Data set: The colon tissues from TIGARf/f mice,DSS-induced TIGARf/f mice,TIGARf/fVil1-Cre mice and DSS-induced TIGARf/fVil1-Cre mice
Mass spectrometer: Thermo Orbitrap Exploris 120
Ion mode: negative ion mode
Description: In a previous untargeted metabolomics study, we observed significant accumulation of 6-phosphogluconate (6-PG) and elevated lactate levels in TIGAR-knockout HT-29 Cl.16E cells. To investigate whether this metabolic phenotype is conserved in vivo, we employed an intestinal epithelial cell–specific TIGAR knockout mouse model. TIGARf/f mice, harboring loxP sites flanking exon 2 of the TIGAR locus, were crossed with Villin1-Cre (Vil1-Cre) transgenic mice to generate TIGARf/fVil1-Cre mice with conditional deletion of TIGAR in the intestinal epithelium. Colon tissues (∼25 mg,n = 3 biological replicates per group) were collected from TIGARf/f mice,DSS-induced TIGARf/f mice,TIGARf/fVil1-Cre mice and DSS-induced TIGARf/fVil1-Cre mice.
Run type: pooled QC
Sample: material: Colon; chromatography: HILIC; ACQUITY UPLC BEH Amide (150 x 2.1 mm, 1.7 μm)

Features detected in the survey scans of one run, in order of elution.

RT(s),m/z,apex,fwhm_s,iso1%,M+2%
425,594.0228,2.3e4,3,-,-
425,729.0412,2.2e4,2,-,-
425,408.1621,2.1e4,2,-,-
425,637.0169,2.1e4,3,-,-
425,844.0593,2.0e4,2,-,-
425,404.1041,4.1e4,4,13,-
425,564.0516,2.9e4,3,-,-
425,411.1259,2.2e4,2,-,-
426,456.0267,2.0e4,2,-,-
427,397.0951,2.4e4,4,32,-
431,590.9679,2.1e4,10,-,-
431,469.0291,2.9e4,10,16,-
432,545.0151,2.1e4,10,-,-
432,551.0326,2.0e4,10,-,-
432,492.9906,1.9e4,10,-,-
432,676.0651,6.6e4,2,21,-
432,610.0360,4.7e4,2,24,15
432,410.9869,4.0e4,10,-,-
432,679.0394,3.0e4,2,25,-
432,774.0412,2.6e4,2,27,12
432,692.0383,2.1e4,2,26,-
432,856.0444,2.0e4,2,25,-
433,758.0679,4.9e4,2,24,-
433,463.0119,4.3e4,11,-,-
433,616.0439,3.3e4,2,19,-
433,840.0716,2.5e4,2,25,-
435,588.0751,6.7e4,3,20,6
435,422.0612,4.5e4,2,14,-
435,442.0318,2.4e4,2,-,-
437,496.0401,2.6e4,2,-,-
437,414.0366,4.9e4,2,-,-
437,408.0198,2.4e4,1,-,-
438,441.0477,6.4e4,1,16,-
438,457.0216,4.0e4,1,-,-
438,735.9916,3.9e4,1,-,-
438,623.9949,3.0e4,1,-,-
438,417.0035,2.9e4,1,-,-
438,435.0305,2.9e4,1,-,-
438,608.0213,2.5e4,1,-,-
438,432.9768,2.3e4,1,-,-
438,632.0653,2.2e4,1,-,-
438,517.0339,2.2e4,1,-,-
438,784.1493,2.0e5,2,34,7
438,806.1308,5.2e4,2,31,-
438,655.1503,4.1e4,2,21,-
438,501.1186,3.1e4,3,-,-
438,763.0032,2.7e4,5,-,-
438,784.9870,2.4e4,5,27,-
438,714.0076,2.3e4,2,-,-
438,435.1726,5.8e4,3,-,-
438,438.0135,3.4e4,5,-,-
438,445.0253,2.9e4,5,-,-
438,975.1670,2.7e4,2,-,-
438,479.1370,2.7e4,3,-,-
438,670.1534,2.4e4,3,-,-
438,394.1461,2.4e4,2,-,-
439,560.0261,1.9e5,4,18,22
439,926.0861,1.9e5,4,32,14
439,582.0097,1.4e5,4,17,18
439,920.0738,1.3e5,4,31,24
439,493.0190,1.2e5,4,13,-
439,942.0586,1.1e5,4,32,25
439,678.0273,1.0e5,4,18,12
439,538.0366,1.0e5,4,18,50
439,662.0545,9.2e4,4,20,-
439,508.9931,8.2e4,4,14,7
439,471.0376,7.8e4,4,14,-
439,767.0140,6.7e4,4,30,58
439,700.0100,6.4e4,4,18,10
439,707.0711,6.4e4,3,24,28
439,684.0364,6.0e4,4,16,-
439,882.1225,6.0e4,3,26,-
439,869.0431,5.9e4,4,24,16
439,521.1014,5.5e4,3,-,-
439,487.0120,5.2e4,4,-,-
439,515.1022,5.1e4,3,26,38
439,898.0914,4.8e4,4,31,-
439,958.0311,4.5e4,4,27,36
439,656.0418,4.5e4,4,-,-
439,853.0702,4.5e4,4,28,-
439,694.0002,4.4e4,4,19,23
439,534.0963,4.0e4,3,-,-
439,932.0960,3.8e4,4,38,-
439,847.0576,3.8e4,4,33,-
439,625.2573,3.6e4,2,-,-
439,506.0990,3.4e4,3,-,-
439,964.0426,3.3e4,4,36,15
439,885.0163,3.3e4,4,29,27
439,863.0314,3.0e4,3,-,-
439,875.0515,3.0e4,4,-,-
439,891.0255,2.9e4,4,33,-
439,518.1014,2.9e4,3,-,-
439,452.0328,2.5e4,3,-,-
439,408.1518,2.2e4,3,-,-
439,597.9839,2.1e4,4,-,-
439,914.0603,2.1e4,3,-,-
439,831.0882,2.0e4,4,-,-
439,542.0314,2.0e4,3,-,-
440,729.0578,2.1e5,4,24,24
440,757.0523,2.1e5,4,24,14
